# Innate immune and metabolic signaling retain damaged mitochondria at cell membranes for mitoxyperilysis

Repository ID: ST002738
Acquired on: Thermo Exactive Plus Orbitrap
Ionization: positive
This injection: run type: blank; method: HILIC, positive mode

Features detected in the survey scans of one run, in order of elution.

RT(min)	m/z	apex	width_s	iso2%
13.47	501.0533	4.7e5	132	-
13.47	497.0591	4.6e5	100	-
13.47	192.1592	3.6e5	7	-
13.47	339.0463	2.9e5	156	-
13.47	84.0807	2.2e5	12	-
13.47	81.0698	1.6e5	19	-
13.47	168.1129	1.3e5	10	-
13.47	660.0616	1.2e5	85	-
13.47	873.0713	1.1e5	27	-
13.47	607.0577	1.1e5	29	-
13.47	188.9302	9.1e4	39	-
13.47	662.0590	8.3e4	127	-
13.47	156.9840	8.3e4	129	-
13.51	389.0554	5.8e5	147	-
13.51	206.1747	4.2e5	10	-
13.51	88.0635	3.8e5	178	-
13.51	159.9700	3.5e5	151	-
13.51	185.1285	1.6e5	17	-
13.51	94.0651	1.0e5	27	-
13.51	141.1021	8.6e4	10	-
13.55	139.9878	4.2e5	144	-
13.55	71.0370	2.2e5	83	-
13.55	163.0780	1.4e5	56	-
13.59	247.1659	2.2e5	10	-
13.59	285.2206	9.1e4	408	-
13.63	116.1069	1.2e5	22	-
13.63	182.0091	7.6e4	408	-
13.67	60.0810	1.0e6	12	-
13.67	133.9301	6.8e5	124	-
13.67	177.9805	9.4e4	120	-
13.72	155.9741	1.7e6	127	58
13.72	157.1335	1.3e6	12	-
13.72	188.1279	3.8e5	12	-
13.72	173.9847	3.4e5	115	-
13.72	154.9773	2.8e5	102	-
13.72	176.9537	2.4e5	124	-
13.72	116.9718	9.2e4	112	-
13.72	215.0111	7.8e4	73	-
13.76	197.0007	1.1e6	127	99
13.76	104.1069	4.4e5	10	-
13.76	134.1175	3.3e5	12	-
13.76	215.1751	2.6e5	7	-
13.76	204.1592	2.5e5	10	-
13.76	175.9851	2.4e5	137	-
13.76	346.2216	1.7e5	15	-
13.76	186.9332	1.2e5	108	-
13.76	98.9612	8.2e4	132	-
13.80	200.9965	4.8e5	142	-
13.80	552.0596	2.3e5	142	-
13.80	196.0037	2.3e5	85	-
13.80	194.0699	1.7e5	169	-
13.80	141.9833	1.7e5	139	-
13.80	190.1437	1.3e5	32	-
13.80	556.0524	8.9e4	147	-
13.84	144.9821	1.5e6	154	47
13.84	117.1134	3.4e5	7	-
13.84	60.0639	2.5e5	15	-
13.84	153.0906	1.9e5	22	-
13.84	121.9661	1.8e5	83	-
13.84	103.9555	1.5e5	129	-
13.84	153.9788	1.1e5	115	-
13.88	115.9574	9.2e4	122	-
13.92	157.0971	5.1e5	7	-
13.92	215.9830	1.7e5	108	-
13.92	196.0670	1.5e5	176	-
13.92	98.0135	1.4e5	93	-
13.92	141.0667	1.4e5	149	-
13.92	185.9330	1.1e5	90	-
13.92	143.0637	1.0e5	176	-
13.96	709.0704	1.5e6	176	-
13.96	72.0808	4.8e5	12	-
13.96	201.1596	2.8e5	12	-
13.96	397.0436	2.2e5	137	-
13.96	721.0527	2.0e5	147	-
13.96	553.0583	2.0e5	129	-
13.96	183.0345	1.4e5	147	-
13.96	551.0614	1.4e5	54	-
13.96	550.0625	1.1e5	66	-
13.96	658.0647	1.1e5	95	-
13.96	447.0502	8.6e4	149	-
13.96	210.1334	8.5e4	10	-
13.96	255.0287	8.1e4	122	-
14.00	444.0558	1.6e6	134	-
14.00	448.0499	1.3e6	134	-
14.00	442.0587	6.6e5	134	-
14.00	117.1022	4.2e5	10	-
14.00	402.2113	1.9e5	32	-
14.00	219.0471	8.3e4	176	-
14.00	147.0107	8.2e4	56	-
14.00	198.0037	8.0e4	10	-
14.04	393.0496	1.3e6	147	-
14.04	258.1694	1.2e6	7	-
14.04	344.0404	7.9e5	159	-
14.04	116.0818	7.6e5	7	-
14.04	122.0811	6.0e5	61	-
14.04	60.0560	5.6e5	12	-
14.04	118.0862	4.8e5	305	-
14.04	230.0462	4.2e5	178	-
14.04	189.0576	1.3e5	59	-
14.04	452.0441	1.2e5	100	-
14.04	153.0909	1.1e5	64	-
14.04	120.0111	9.4e4	56	-
14.04	874.0699	8.7e4	105	-
14.04	291.0374	8.4e4	149	-
14.04	195.0053	8.1e4	137	-
14.08	132.1019	3.8e5	12	-
14.08	194.1386	2.1e5	10	-
14.08	171.9593	1.8e5	112	-
14.08	112.0178	1.5e5	128	-
14.08	165.0213	1.1e5	56	-
14.12	163.1880	1.2e5	42	-
14.12	163.0786	1.0e5	46	-
14.12	202.1073	7.5e4	10	-
14.16	120.1019	1.1e6	10	-
14.16	135.9256	2.5e5	127	-
14.16	86.0600	2.0e5	12	-
14.16	183.9360	1.6e5	98	-
14.16	237.2321	1.1e5	12	-
14.16	104.0705	1.0e5	472	-
14.16	255.2425	8.1e4	12	-
14.20	150.1124	7.5e5	10	-
14.20	450.0470	5.0e5	151	-
14.20	118.1226	4.3e5	10	-
14.20	445.0532	8.4e4	142	-
14.25	717.0586	1.5e6	159	-
14.25	287.0433	1.5e6	176	-
14.25	391.0525	1.3e6	147	-
14.25	719.0557	6.3e5	169	-
14.25	707.0733	3.7e5	159	-
14.25	176.9521	3.2e5	110	-
14.25	239.2477	2.1e5	10	-
14.25	503.0503	2.0e5	100	-
14.25	215.1751	9.0e4	10	-
14.29	130.9328	2.2e5	102	-
14.29	166.0862	7.5e4	27	-
14.33	134.1175	1.7e6	10	-
14.33	174.9566	8.4e5	129	-
14.33	395.0466	6.4e5	149	-
14.33	495.0620	1.6e5	132	-
14.33	198.9724	1.6e5	59	-
14.33	86.0964	1.5e5	12	-
14.33	337.0494	1.5e5	149	-
14.33	255.0254	1.1e5	66	-
14.33	198.9100	9.5e4	98	-
14.33	505.0473	8.1e4	110	-
14.37	181.0374	1.2e6	176	-
14.37	111.0201	4.1e5	130	-
14.37	158.1176	1.1e5	10	-
14.37	343.0404	9.2e4	100	-
14.37	200.9072	9.0e4	105	-
14.37	127.0753	8.7e4	129	-
14.41	283.0493	1.6e6	176	-
14.41	232.0432	5.1e5	178	-
14.41	289.0404	4.8e5	169	-
14.41	105.0900	2.3e5	176	-
14.41	234.0403	2.3e5	176	-
14.41	341.0434	1.9e5	169	-
14.41	346.0375	9.4e4	166	-
14.41	286.0433	7.9e4	69	-
14.45	215.9797	8.9e4	69	-
14.45	137.9227	8.8e4	105	-
14.49	186.9300	3.6e5	73	-
14.49	154.9901	2.7e5	83	-
14.49	173.9566	1.0e5	95	-
14.49	132.9300	9.1e4	93	-
14.49	107.0870	7.6e4	27	-
14.53	184.9329	5.3e5	73	-
14.53	213.9826	2.9e5	73	-
14.53	170.9609	1.3e5	53	-
14.53	131.5334	1.2e5	103	-
14.53	190.9667	9.3e4	83	-
14.57	133.9268	5.2e5	85	-
14.57	149.9403	2.9e5	54	-
14.57	253.0283	2.7e5	76	-
14.57	135.9272	2.2e5	122	-
14.57	108.5174	8.8e4	61	-
14.57	217.8387	8.1e4	10	-
14.61	358.9786	2.3e5	10	-
14.61	360.9757	1.8e5	10	-
14.61	79.9896	1.6e5	10	-
14.61	356.9816	1.1e5	10	-
14.61	219.8357	8.7e4	10	-
14.65	178.9492	1.3e5	126	-
14.65	70.0652	1.1e5	12	-
14.65	124.0402	9.1e4	20	-
14.73	200.9035	1.2e5	42	-
14.78	196.9096	3.7e5	49	-
14.78	151.9374	9.4e4	42	-
14.82	129.9344	1.2e5	65	-
14.86	98.5120	1.1e6	96	-
14.86	110.0199	5.6e5	98	-
14.86	113.9636	3.1e5	88	-
14.86	189.8882	2.5e5	12	-
14.86	100.5099	1.7e5	102	-
14.86	97.5143	8.0e4	51	-
14.90	773.4898	1.3e6	7	-
14.90	89.5066	2.8e5	18	-
14.90	498.6098	2.7e5	7	-
14.90	442.6477	2.2e5	7	-
14.90	558.5651	1.9e5	14	-
14.90	560.5621	1.8e5	9	-
14.90	556.5682	1.7e5	9	-
14.90	734.4373	1.5e5	11	-
14.90	614.5261	1.5e5	7	-
14.90	676.4781	1.5e5	7	-
14.90	502.6046	1.5e5	16	-
14.90	616.5228	1.4e5	7	-
14.90	618.5200	1.3e5	11	-
14.90	674.4806	1.2e5	11	-
14.90	163.9904	1.1e5	67	-
14.90	496.6130	9.0e4	11	-
14.93	142.9004	9.4e5	7	-
14.93	80.9282	4.5e5	9	-
14.93	894.3621	3.5e5	14	-
14.93	185.0864	1.7e5	9	-
14.93	195.0625	1.6e5	11	-
14.93	241.1771	1.2e5	11	-
14.93	834.4068	1.1e5	11	-
14.93	265.1039	1.0e5	7	-
14.97	670.5174	1.6e6	16	-
14.97	720.4869	1.6e6	16	-
14.97	612.5583	1.4e6	16	-
14.97	728.4752	1.1e6	16	-
14.97	660.5321	9.5e5	16	-
14.97	776.4476	5.2e5	16	-
14.97	718.4898	4.9e5	16	-
14.97	614.5552	4.3e5	16	-
14.97	730.4724	4.0e5	16	-
14.97	790.4271	3.0e5	14	-
14.97	245.0697	2.9e5	18	-
14.97	82.9645	1.8e5	16	-
14.97	157.0835	1.7e5	14	-
14.97	474.9071	1.1e5	14	-
14.97	91.6213	1.1e5	14	-
14.97	167.0677	1.1e5	41	-
14.97	80.9681	9.8e4	11	-
14.97	199.1307	9.1e4	16	-
14.97	440.6806	8.1e4	14	-
15.01	243.0728	1.0e6	18	-
15.01	320.7694	9.3e5	16	-
15.01	146.1650	7.2e5	14	-
15.01	438.6837	6.6e5	16	-
15.01	672.5145	5.1e5	16	-
15.01	99.5121	4.2e5	116	-
15.01	765.5067	2.4e5	14	-
15.01	767.5031	2.1e5	11	-
15.01	674.5099	1.8e5	11	-
15.01	265.1403	1.5e5	45	-
15.01	732.4696	1.3e5	11	-
15.01	82.9247	1.1e5	14	-
15.01	892.3648	9.2e4	11	-
15.01	360.9866	9.0e4	11	-
15.01	705.5608	8.5e4	11	-
15.01	478.9010	8.4e4	11	-
15.01	616.5522	8.2e4	9	-
15.01	83.6290	7.6e4	14	-
15.05	763.5095	2.5e5	14	-
15.05	123.9713	2.1e5	14	-
15.05	848.3849	1.9e5	11	-
15.05	705.5441	9.7e4	11	-
15.09	202.8559	1.1e6	20	-
15.09	378.7279	1.1e6	16	-
15.09	80.9668	5.6e5	20	-
15.09	121.9742	5.1e5	20	-
15.09	185.0885	1.9e5	11	-
15.09	213.2069	1.8e5	11	-
15.09	498.6396	1.6e5	14	-
15.09	380.7251	1.6e5	14	-
15.09	80.9544	1.6e5	14	-
15.09	179.1040	1.4e5	14	-
15.12	744.5317	1.5e6	14	-
15.12	518.6900	1.4e6	16	-
15.12	808.4808	1.4e6	16	-
15.12	626.6176	1.2e6	18	-
15.12	142.9004	1.2e6	13	-
15.12	460.7312	1.1e6	9	-
15.12	810.4777	8.2e5	16	-
15.12	864.4416	6.9e5	14	-
15.12	866.4387	5.7e5	14	-
15.12	812.4748	3.5e5	16	-
15.12	800.4921	3.3e5	14	-
15.12	860.4470	2.8e5	14	-
15.12	556.6411	2.3e5	7	-
15.12	111.0915	2.2e5	16	-
15.12	674.5536	2.2e5	9	-
15.12	754.5156	2.2e5	9	-
15.12	614.5993	1.7e5	7	-
15.12	319.2597	1.5e5	22	-
15.16	208.8906	1.3e6	7	-
15.16	768.5750	1.2e6	7	-
15.16	650.6625	1.0e6	7	-
15.16	716.6087	9.8e5	7	-
15.16	658.6506	8.7e5	7	-
15.16	155.9740	8.2e5	13	-
15.16	402.7725	7.0e5	9	-
15.16	542.7348	6.1e5	7	-
15.16	284.8584	5.5e5	7	-
15.16	266.8487	5.1e5	7	-
15.16	264.8519	4.9e5	7	-
15.16	322.8101	4.4e5	7	-
15.16	185.1413	2.3e5	22	-
15.16	113.1072	1.7e5	11	-
15.16	223.1301	1.2e5	36	-
15.20	524.9623	1.1e6	7	-
15.20	278.9531	1.0e6	11	-
15.20	442.9590	7.6e5	7	-
15.20	104.9635	2.5e5	13	-
15.20	159.9699	2.1e5	16	-
15.23	394.9434	1.5e6	9	-
15.23	558.9493	1.4e6	7	-
15.23	640.9518	1.3e6	7	-
15.23	804.9566	8.7e5	9	-
15.23	478.9440	4.5e5	7	-
15.23	257.1717	3.2e5	27	-
15.23	208.1905	9.8e4	27	-
15.27	852.9664	3.5e5	9	-
15.27	668.4904	3.3e5	16	-
15.31	872.4973	1.6e6	16	-
15.31	831.4968	1.5e6	20	-
15.31	708.4925	1.2e6	14	-
15.31	626.4900	5.2e5	11	-
15.31	713.0045	4.8e5	54	-
15.31	585.9858	3.8e5	11	-
15.31	144.9820	3.2e5	18	-
15.31	741.9848	2.9e5	11	-
15.31	864.9872	2.6e5	20	-
15.31	84.1235	2.6e5	9	-
15.31	152.9483	2.0e5	11	-
15.31	364.9515	1.8e5	27	-
15.31	269.0481	1.7e5	20	-
15.34	749.4931	1.3e6	18	-
15.34	91.6216	7.1e5	11	-
15.34	268.8812	7.0e5	16	-
15.34	213.1094	5.8e5	88	-
15.34	90.6390	2.8e5	9	-
15.34	447.0195	2.0e5	16	-
15.34	827.9927	1.4e5	18	-
15.38	829.0018	1.6e6	129	-
15.38	64.0159	6.0e5	79	-
15.38	455.3120	4.6e5	86	-
15.38	271.1871	4.5e5	75	-
15.38	185.1819	4.3e5	39	-
15.38	271.9722	3.9e5	34	-
15.38	413.2655	2.4e5	20	-
15.38	886.0233	1.8e5	18	-
15.42	187.1212	1.1e6	163	-
15.42	501.9948	7.3e5	29	-
15.42	195.0990	4.9e5	95	-
15.42	213.1458	4.5e5	156	-
15.42	105.0207	4.3e5	14	-
15.42	184.1024	3.6e5	68	-
15.42	877.5115	3.5e5	36	-
15.42	89.0595	3.2e5	16	-
15.42	832.9960	2.8e5	16	-
15.42	199.0938	2.6e5	16	-
15.42	237.1092	1.9e5	18	-
15.42	193.1198	1.8e5	14	-
15.42	221.1144	1.6e5	43	-
15.42	556.0075	1.1e5	20	-
15.42	745.6390	9.4e4	14	-
15.42	772.9936	9.0e4	23	-
15.42	199.1302	8.7e4	18	-
15.46	877.0097	7.2e5	43	-
15.46	237.1456	3.4e5	54	-
15.46	672.0031	3.2e5	11	-
15.46	207.1353	2.2e5	11	-
15.46	179.0677	2.1e5	36	-
15.46	76.4788	2.0e5	20	-
15.46	268.9347	1.7e5	14	-
15.46	435.9782	1.0e5	45	-
15.46	269.0583	9.2e4	23	-
15.50	721.5166	4.3e5	38	-
15.50	128.9533	3.1e5	48	-
15.50	663.9871	2.2e5	14	-
15.50	194.1344	2.2e5	39	-
15.50	584.9983	1.0e5	25	-
15.50	365.0164	9.0e4	14	-
15.53	84.1235	2.8e5	16	-
15.53	354.0081	2.7e5	25	-
15.53	164.9952	9.5e4	14	-
15.53	745.9888	9.2e4	23	-
15.57	836.0083	8.6e5	36	-
15.57	99.5121	1.8e5	18	-
15.57	350.8275	1.7e5	59	-
15.61	105.0209	4.2e5	20	-
15.61	754.5065	3.3e5	32	-
15.61	90.6390	2.8e5	18	-
15.61	227.1249	2.7e5	43	-
15.61	207.0988	2.5e5	23	-
15.61	239.0885	1.7e5	14	-
15.65	185.0485	4.6e5	38	-
15.65	104.9638	4.5e5	32	-
15.65	836.5091	3.7e5	20	-
15.65	253.9737	2.8e5	23	-
15.65	608.9902	1.8e5	18	-
15.65	251.1245	1.6e5	45	-
15.68	164.9478	1.1e6	11	-
15.68	91.6219	7.5e5	20	-
15.68	667.9885	5.1e5	16	-
15.68	366.1958	4.8e5	156	-
